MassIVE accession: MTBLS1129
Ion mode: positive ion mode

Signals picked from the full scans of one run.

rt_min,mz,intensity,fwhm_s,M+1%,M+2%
2.60,619.070,4.9e4,2,-,-
2.60,715.066,4.6e4,3,39,-
2.60,626.188,4.5e4,2,-,-
2.60,619.323,4.2e4,2,-,-
2.60,841.071,4.1e4,3,-,-
2.60,840.568,4.1e4,2,138,-
2.60,998.095,4.1e4,2,7,-
2.60,715.930,4.0e4,2,-,-
2.60,626.065,3.8e4,2,-,-
2.60,997.896,3.5e4,2,16,-
2.60,552.509,3.5e4,2,-,-
2.60,998.295,3.5e4,2,-,-
2.60,695.358,3.4e4,2,-,-
2.60,626.311,3.4e4,1,-,-
2.60,618.948,3.3e4,3,94,-
2.60,552.399,3.1e4,3,52,-
2.60,679.072,3.1e4,2,-,-
2.60,679.211,3.1e4,2,-,-
2.60,713.217,2.8e4,3,-,-
2.60,810.583,2.6e4,3,75,-
2.60,678.923,2.5e4,2,-,-
2.60,713.501,2.5e4,2,-,-
2.60,997.694,2.5e4,2,48,-
2.60,720.776,2.5e4,2,-,-
2.60,552.285,2.5e4,2,86,-
2.60,713.074,2.4e4,2,-,-
2.60,838.074,2.4e4,2,88,-
2.60,720.923,2.3e4,2,-,-
2.60,694.641,2.2e4,3,39,-
2.60,679.350,2.1e4,2,-,-
2.60,810.417,2.0e4,2,135,-
2.60,836.903,2.0e4,2,104,-
2.60,712.010,2.0e4,2,-,-
2.60,792.075,1.9e4,3,82,-
2.60,626.442,1.9e4,2,-,-
2.60,998.491,1.9e4,2,-,-
2.60,713.644,1.9e4,2,-,-
2.60,707.504,1.8e4,2,-,-
2.60,717.639,1.7e4,2,-,-
2.60,841.406,1.6e4,2,-,-
2.60,712.933,1.6e4,2,-,-
2.60,721.063,1.6e4,2,-,-
2.60,847.055,1.5e4,2,33,-
2.60,840.400,1.5e4,2,-,-
2.60,619.569,1.5e4,1,-,-
2.60,831.411,1.5e4,2,-,-
2.60,844.238,1.4e4,2,143,-
2.60,718.636,1.4e4,3,-,-
2.60,707.654,1.4e4,3,-,-
2.60,608.320,1.3e4,3,-,-
2.60,594.311,1.3e4,2,-,-
2.60,679.490,1.3e4,2,-,-
2.60,608.192,1.2e4,2,-,-
2.60,660.917,1.2e4,2,-,-
2.60,594.440,1.2e4,2,-,-
2.60,718.779,1.1e4,2,-,-
2.60,718.494,1.1e4,2,-,-
2.60,789.069,1.1e4,2,-,-
2.60,707.218,1.1e4,3,-,-
2.60,608.443,1.1e4,2,-,-
2.60,676.495,1.1e4,2,-,-
2.60,626.568,1.1e4,2,-,-
2.60,846.895,1.1e4,3,142,-
2.60,676.640,1.1e4,2,-,-
2.60,770.729,1.1e4,2,-,-
2.60,721.205,1.1e4,3,-,-
2.60,660.632,1.0e4,2,-,-
2.60,608.062,1.0e4,2,63,-
2.60,594.191,9.8e3,2,52,-
2.60,713.786,9.8e3,2,-,-
2.60,676.776,9.6e3,2,-,-
2.60,678.784,9.5e3,2,-,-
2.60,733.090,9.4e3,3,-,-
2.60,997.496,9.4e3,2,-,-
2.60,788.912,9.2e3,3,105,-
2.60,843.229,8.8e3,3,105,-
2.60,857.061,8.3e3,2,90,-
2.60,729.085,8.1e3,2,-,-
2.60,810.253,8.0e3,3,81,-
2.60,676.347,7.9e3,3,-,-
2.60,642.908,7.8e3,2,-,-
2.60,625.816,7.7e3,3,-,-
2.60,729.352,7.4e3,2,-,-
2.60,791.737,7.3e3,2,-,-
2.60,452.728,7.3e3,3,52,-
2.60,718.920,7.3e3,3,-,-
2.60,830.900,7.3e3,2,-,-
2.60,721.349,7.2e3,2,-,-
2.60,550.400,7.0e3,2,-,-
2.60,670.778,7.0e3,2,-,-
2.60,728.943,7.0e3,2,-,-
2.60,771.065,6.8e3,2,-,-
2.60,950.485,6.6e3,2,-,-
2.60,773.893,6.4e3,3,-,-
2.60,655.947,6.4e3,2,-,-
2.60,782.578,6.2e3,3,-,-
2.60,830.495,6.2e3,1,-,-
2.60,550.509,6.1e3,2,-,-
2.60,656.148,6.1e3,2,-,-
2.60,707.936,5.8e3,2,-,-
